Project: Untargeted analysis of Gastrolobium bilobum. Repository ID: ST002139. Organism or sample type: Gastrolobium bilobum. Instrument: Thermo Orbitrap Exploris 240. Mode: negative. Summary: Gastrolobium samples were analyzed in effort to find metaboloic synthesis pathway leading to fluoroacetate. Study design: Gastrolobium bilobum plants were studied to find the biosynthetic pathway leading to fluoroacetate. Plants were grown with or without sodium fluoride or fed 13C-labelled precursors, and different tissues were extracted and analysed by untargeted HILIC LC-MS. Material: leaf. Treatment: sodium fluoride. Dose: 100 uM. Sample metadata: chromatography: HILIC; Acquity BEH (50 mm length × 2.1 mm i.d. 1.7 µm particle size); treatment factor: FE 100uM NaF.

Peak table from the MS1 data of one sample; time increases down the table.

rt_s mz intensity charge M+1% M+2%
86 157.8720 1.1e5 - - -
86 126.8810 1.1e5 - - -
86 241.8990 1.0e5 - - -
86 376.8125 9.8e4 - - -
86 153.9000 7.2e4 - - -
86 388.8414 5.5e4 - - -
86 186.8976 5.4e4 - - -
86 191.8551 3.7e5 - - -
86 197.8898 3.4e5 - - -
86 421.1652 1.8e5 1 21 -
86 170.8332 1.5e5 - - -
86 166.8332 1.2e5 - - -
86 172.8305 1.1e5 - - -
86 168.8362 1.1e5 - - -
86 325.8623 7.0e4 - - -
86 128.8781 6.5e4 - - -
86 263.0674 6.1e4 - - -
86 197.8522 5.3e4 - - -
86 364.8724 6.8e4 - - -
86 316.7391 5.2e4 - - -
86 335.8911 1.4e5 - - -
86 341.8353 1.4e5 1 24 -
86 340.8368 1.4e5 - - -
86 136.9098 8.9e4 - - -
86 451.2185 8.0e4 - - -
87 226.0124 9.0e4 - - -
87 408.8231 8.1e4 - - -
87 191.9320 6.0e4 - - -
87 468.2086 1.1e5 - - -
87 184.9844 5.1e4 - - -
87 165.0226 1.3e5 - - -
87 256.0200 7.8e4 - - -
87 326.1094 8.0e4 - - -
87 429.1763 6.3e4 - - -
87 345.0958 5.4e5 1 18 32
87 147.0663 2.2e5 - - -
87 171.0663 2.1e5 - - -
87 495.1471 6.2e4 - - -
87 355.1246 3.8e5 1 19 -
87 423.1122 1.9e5 1 23 -
87 111.0088 1.4e5 - - -
87 309.1191 1.0e5 - - -
87 688.1630 9.6e4 - - -
88 68.9957 9.0e4 - - -
88 228.9996 7.9e4 - - -
88 385.1465 8.4e4 - - -
88 272.0887 5.9e4 - - -
88 191.0197 2.5e5 - - -
88 381.1152 1.1e5 - - -
88 342.1040 8.4e4 - - -
88 354.0963 6.0e4 - - -
88 297.0769 1.9e5 - - -
88 364.1250 8.5e4 - - -
88 343.1398 7.5e4 - - -
88 273.0252 5.6e4 - - -
89 77.0044 6.3e5 - - -
89 669.1673 2.3e5 1 31 -
89 69.2409 1.7e5 - - -
89 230.1035 6.9e4 - - -
89 659.1385 4.8e5 1 33 40
89 175.0612 8.7e4 - - -
89 85.0295 7.2e4 - - -
89 355.1036 3.0e5 1 25 -
89 99.0088 3.7e5 - - -
89 237.0252 3.5e5 - - -
89 361.0729 1.8e5 - - -
89 168.9810 5.1e4 - - -
89 388.0921 4.1e5 1 20 -
89 204.0878 3.5e5 1 12 -
89 371.1020 2.0e5 - - -
89 120.0316 1.6e5 - - -
89 68.9957 1.1e5 - - -
89 227.0591 7.5e4 - - -
89 240.0645 6.4e4 - - -
89 363.0701 5.9e4 - - -
89 79.0176 5.4e4 - - -
89 269.0315 2.9e5 - - -
89 222.9347 1.0e5 - - -
89 261.0003 1.0e5 - - -
89 215.0393 5.8e4 - - -
89 286.0779 5.2e4 - - -
89 267.0833 1.4e5 - - -
89 251.0208 1.1e5 - - -
89 175.0248 1.0e5 - - -
89 207.9187 9.5e4 - - -
89 298.0791 7.1e4 - - -
90 144.9919 7.0e4 - - -
90 297.1192 5.7e4 - - -
90 450.1617 5.2e5 1 21 -
90 487.0910 8.1e4 - - -
90 500.1622 7.0e4 - - -
90 423.1429 1.5e5 - - -
90 513.0382 5.6e4 - - -
90 501.1600 5.4e4 - - -
90 411.1078 5.7e4 - - -
90 125.9000 5.4e4 - - -
90 421.1366 1.1e5 - - -
90 373.1165 7.3e4 - - -
90 123.9021 1.2e5 - - -
90 98.9068 1.1e5 - - -
90 159.8868 6.8e4 - - -
90 210.8841 5.5e4 - - -
90 223.7983 5.3e4 - - -
90 234.7615 7.9e4 - - -
91 235.0824 2.0e5 - - -
91 94.9807 1.8e5 - - -
91 130.0510 1.3e5 - - -
91 390.1077 1.0e5 - - -
91 376.0886 5.7e4 - - -
91 142.8966 5.5e4 - - -
91 166.0509 1.3e5 - - -
91 449.2031 9.7e4 - - -
91 230.7663 6.7e4 - - -
91 287.0083 6.6e4 - - -
91 184.0615 4.0e5 1 8 -
91 189.0399 5.5e4 - - -
91 593.1511 4.7e5 1 31 -
91 267.0722 9.6e4 - - -
91 656.1463 8.9e4 - - -
91 629.1276 7.5e4 - - -
91 157.8720 1.5e5 - - -
91 161.0456 7.4e4 - - -
91 188.0353 3.1e5 - - -
91 155.8742 2.1e5 - - -
91 413.2182 1.9e5 1 26 -
91 370.0991 9.7e4 - - -
92 224.8035 1.2e5 - - -
92 137.9866 5.2e4 - - -
92 459.2237 8.0e4 - - -
92 61.9893 6.9e4 - - -
92 226.0569 5.2e4 - - -
92 252.0514 4.2e5 1 8 -
92 199.0379 2.2e5 - - -
92 230.1034 5.4e4 - - -
92 181.0176 5.6e5 - - -
92 221.0666 1.3e5 - - -
92 231.9466 8.3e4 - - -
92 407.1095 6.4e4 - - -
92 342.9709 5.2e4 - - -
92 284.0623 2.9e5 - - -
92 146.9660 2.5e5 - - -
92 391.0802 1.4e5 - - -
92 363.0288 1.3e5 - - -
92 323.0885 9.6e4 - - -
92 259.0404 8.4e4 - - -
92 201.0348 7.7e4 - - -
92 189.0339 6.3e4 - - -
92 240.8708 6.3e4 - - -
92 217.0983 5.5e4 - - -
92 257.0433 2.2e5 - - -
92 401.1091 1.6e5 - - -
92 418.0991 1.5e5 1 33 -
92 209.0666 1.3e5 - - -
92 386.8412 2.6e5 - - -
92 336.8589 1.5e5 - - -
92 247.0725 1.5e5 - - -
92 68.9958 1.1e5 - - -
92 325.0781 9.9e4 - - -
92 351.1198 8.6e4 - - -
92 178.8152 5.2e4 - - -
92 335.0598 5.1e4 - - -
92 313.0721 5.1e4 - - -
93 197.8898 1.6e5 - - -
93 370.1143 6.6e4 - - -
93 371.0983 1.1e5 - - -
93 128.9596 8.3e4 - - -
93 191.9320 6.5e4 - - -
93 245.9842 1.5e5 - - -
93 361.0694 1.3e5 - - -
93 128.8781 7.7e4 - - -
93 363.0667 5.4e4 - - -
93 388.0887 1.5e5 - - -
93 408.8231 1.0e5 - - -
93 243.1714 7.5e4 - - -
93 331.9326 6.8e4 - - -
93 183.9919 2.5e5 - - -
93 216.8769 1.7e5 - - -
93 376.8126 9.4e4 - - -
93 231.9463 8.6e4 - - -
93 239.0773 2.6e5 - - -
93 185.8656 2.5e5 - - -
93 277.1557 5.6e4 - - -
93 337.8435 9.1e4 - - -
93 173.0045 6.2e4 - - -
94 258.9159 2.9e5 - - -
94 226.8012 9.4e4 - - -
94 191.8551 4.1e5 - - -
94 141.8681 1.9e5 - - -
94 143.8653 1.0e5 - - -
94 244.0826 7.3e4 - - -
94 199.8868 6.5e4 - - -
94 160.8387 6.1e4 - - -
94 215.9730 6.0e4 - - -
94 133.0506 4.0e5 - - -
94 68.9958 1.4e5 - - -
94 387.1662 1.3e5 - - -
94 88.0040 6.1e4 - - -
94 159.8787 5.8e4 - - -
94 163.9858 5.6e4 - - -
94 191.0197 4.5e5 1 12 -
94 214.8800 4.3e5 - - -
94 132.9918 2.5e5 - - -
94 340.8374 1.4e5 - - -
94 335.0610 8.9e4 - - -
94 496.1315 6.4e4 - - -
94 267.0735 6.0e5 1 13 -
94 190.8884 6.6e4 - - -
94 330.0692 6.3e4 - - -
94 230.9985 5.6e4 - - -
94 479.1406 5.2e4 - - -
94 469.1120 8.3e4 - - -
94 472.8334 5.1e4 - - -
95 194.9886 8.3e4 - - -
95 223.9086 1.0e5 - - -
95 451.2184 8.2e4 - - -
95 174.8649 7.9e4 - - -
95 190.8586 7.4e4 - - -
95 321.9036 7.2e4 - - -
95 339.8383 5.6e5 - - -
95 341.8353 2.4e5 1 23 -
95 325.8623 1.2e5 - - -
95 161.0092 9.6e4 - - -
95 68.9958 9.9e4 - - -
95 326.8301 6.9e4 - - -
95 429.2133 6.1e4 - - -
95 179.0561 2.2e5 - - -
95 147.0663 1.6e5 - - -
95 273.0748 1.2e5 - - -
95 182.8967 1.2e5 - - -
95 300.0937 7.1e4 - - -
95 192.0529 5.7e4 - - -
95 275.0778 8.8e4 - - -
95 238.8585 6.2e4 - - -
95 202.0729 5.7e4 - - -
95 389.1819 1.6e5 1 24 -
95 178.8152 5.7e4 - - -
96 100.9336 4.3e5 - - -
96 217.0298 3.4e5 - - -
96 216.0361 1.0e5 - - -
96 431.1559 6.5e4 - - -
96 404.8464 6.1e4 - - -
96 366.8571 5.9e4 - - -
96 411.1063 5.6e4 - - -
96 202.9290 7.9e4 - - -
96 421.1346 5.3e4 - - -
96 138.8602 2.3e5 - - -
96 244.9854 9.0e4 - - -
96 227.0037 5.9e4 - - -
96 125.0228 5.7e4 - - -
96 164.8313 5.5e4 - - -
96 166.9937 5.3e4 - - -
96 136.9098 9.8e4 - - -
96 296.9816 9.5e4 - - -
96 266.0895 9.4e4 - - -
96 125.0255 7.1e4 - - -
96 170.9969 6.7e4 - - -
96 100.9336 4.9e5 - - -
96 316.8746 6.1e4 - - -
97 120.0316 1.8e5 - - -
97 93.0206 1.3e5 - - -
97 227.0585 1.1e5 - - -
97 225.0616 8.9e4 - - -
97 149.0456 6.1e4 - - -
97 195.8552 6.0e4 - - -
97 215.9732 5.6e4 - - -
97 197.0667 3.5e5 - - -
97 362.9698 3.1e5 - - -
97 293.0491 1.8e5 - - -
97 335.8910 1.7e5 - - -
97 358.0993 1.3e5 - - -
97 143.9520 8.1e4 - - -
97 242.0518 4.7e5 - - -
97 80.9748 2.0e5 - - -
97 214.0569 1.7e5 - - -
97 265.0541 1.2e5 - - -
97 227.0544 9.5e4 - - -
97 394.8908 5.2e4 - - -
97 151.0612 2.5e5 - - -
97 118.9926 2.2e5 - - -
97 188.9415 2.0e5 - - -
97 326.9034 1.3e5 - - -
97 441.1033 8.1e4 - - -
97 230.9408 7.1e4 - - -
97 197.8522 6.6e4 - - -
97 175.0248 6.3e4 - - -
97 57.9757 5.3e4 - - -
97 296.0737 1.5e5 - - -
97 249.9422 1.2e5 - - -
97 493.1563 1.1e5 - - -
97 318.9799 1.1e5 - - -
97 195.0511 8.7e4 - - -
97 397.1139 8.6e4 - - -
97 139.0037 7.4e4 - - -
97 239.9032 5.7e4 - - -
97 230.7661 5.7e4 - - -
97 342.8774 5.1e4 - - -
97 116.9285 3.0e5 - - -
97 129.9364 1.7e5 - - -
97 479.1404 1.6e5 - - -
97 177.9031 1.4e5 - - -
97 174.8285 1.2e5 - - -
97 142.9818 1.1e5 - - -
97 180.9731 6.0e4 - - -
97 274.8904 5.3e4 - - -
97 170.8332 4.9e5 - - -
97 172.8302 2.7e5 - - -
97 469.1118 2.0e5 - - -
97 496.1307 1.7e5 - - -
97 248.9218 1.4e5 - - -
97 157.9314 8.9e4 - - -
97 483.1273 8.9e4 - - -
97 195.9058 7.6e4 - - -
97 271.0516 6.9e4 - - -
97 471.1089 6.8e4 - - -
97 189.9403 6.1e4 - - -
98 233.9298 4.3e5 - - -
98 180.8996 3.1e5 - - -
98 269.0546 1.8e5 - - -
98 212.9792 1.2e5 - - -
98 330.0468 1.1e5 - - -
98 185.9474 9.8e4 - - -
98 208.9346 7.7e4 - - -
98 156.0666 6.6e4 - - -
98 217.0357 6.1e4 - - -
98 126.9050 6.0e4 - - -
98 248.9598 5.3e4 - - -
98 238.8582 5.3e4 - - -
98 96.9697 5.1e4 - - -
98 178.9035 5.1e4 - - -
98 144.9235 6.2e5 - - -
98 194.9058 3.6e5 - - -
98 168.8363 3.0e5 - - -
98 185.0222 2.7e5 - - -
98 300.0937 2.5e5 - - -
98 273.8911 1.3e5 - - -
98 344.9791 1.0e5 - - -
98 101.9338 9.9e4 - - -
98 351.0909 6.5e4 - - -
98 283.1035 6.2e5 1 15 -
98 100.9336 5.6e5 - - -
98 275.8798 1.0e5 - - -
98 144.9774 1.0e5 - - -
98 145.9236 8.0e4 - - -
98 255.9269 7.3e4 - - -
98 136.8917 6.8e4 - - -
98 194.9887 5.4e4 - - -
98 171.8315 6.3e5 - - -
98 170.8708 4.7e5 - - -
98 357.8804 1.8e5 - - -
98 173.8288 1.6e5 - - -
98 359.8770 1.5e5 - - -
98 190.0219 1.0e5 - - -
98 321.9037 8.9e4 - - -
98 98.9719 8.5e4 - - -
98 190.8586 5.2e4 - - -
98 93.0079 5.7e5 - - -
98 317.8301 5.0e5 - - -
98 126.8811 1.3e5 - - -
98 102.9568 1.3e5 - - -
98 248.8871 1.1e5 - - -
98 267.8478 6.3e5 - - -
98 265.8859 2.1e5 - - -
98 269.8446 1.7e5 - - -
98 319.8265 1.5e5 - - -
98 192.9001 1.3e5 - - -
98 257.9155 2.3e5 - - -
98 220.8538 1.3e5 - - -
99 184.8684 3.0e5 - - -
99 183.8346 4.9e5 - - -
99 411.6530 4.6e5 - - -
99 125.8732 4.4e5 - - -
99 218.9651 2.5e5 - - -
99 442.6580 2.2e5 - - -
99 163.8469 6.4e5 - - -
99 127.8703 3.7e5 - - -
99 211.8309 3.0e5 - - -
99 223.9002 2.3e5 - - -
99 165.8440 1.7e5 - - -
99 119.9076 1.6e5 - - -
99 70.9461 3.1e5 - - -
99 92.9280 5.8e5 - - -
99 94.9251 5.8e5 - - -
99 152.8836 1.6e5 - - -
99 72.9431 2.6e5 - - -
100 227.0538 4.1e5 - - -
100 220.8458 3.1e5 - - -
100 287.8113 3.6e5 - - -
100 140.9759 3.3e5 - - -
100 184.8772 2.5e5 - - -
100 335.7964 4.0e5 - - -
100 136.8917 3.9e5 - - -
100 191.8165 3.2e5 - - -
100 333.7995 3.5e5 - - -
100 178.8339 3.2e5 - - -
100 254.8267 2.9e5 - - -
100 262.8129 2.2e5 - - -
100 151.8742 5.8e5 - - -
100 227.0603 5.1e5 - - -
100 220.8536 4.5e5 - - -
100 215.8766 4.2e5 - - -
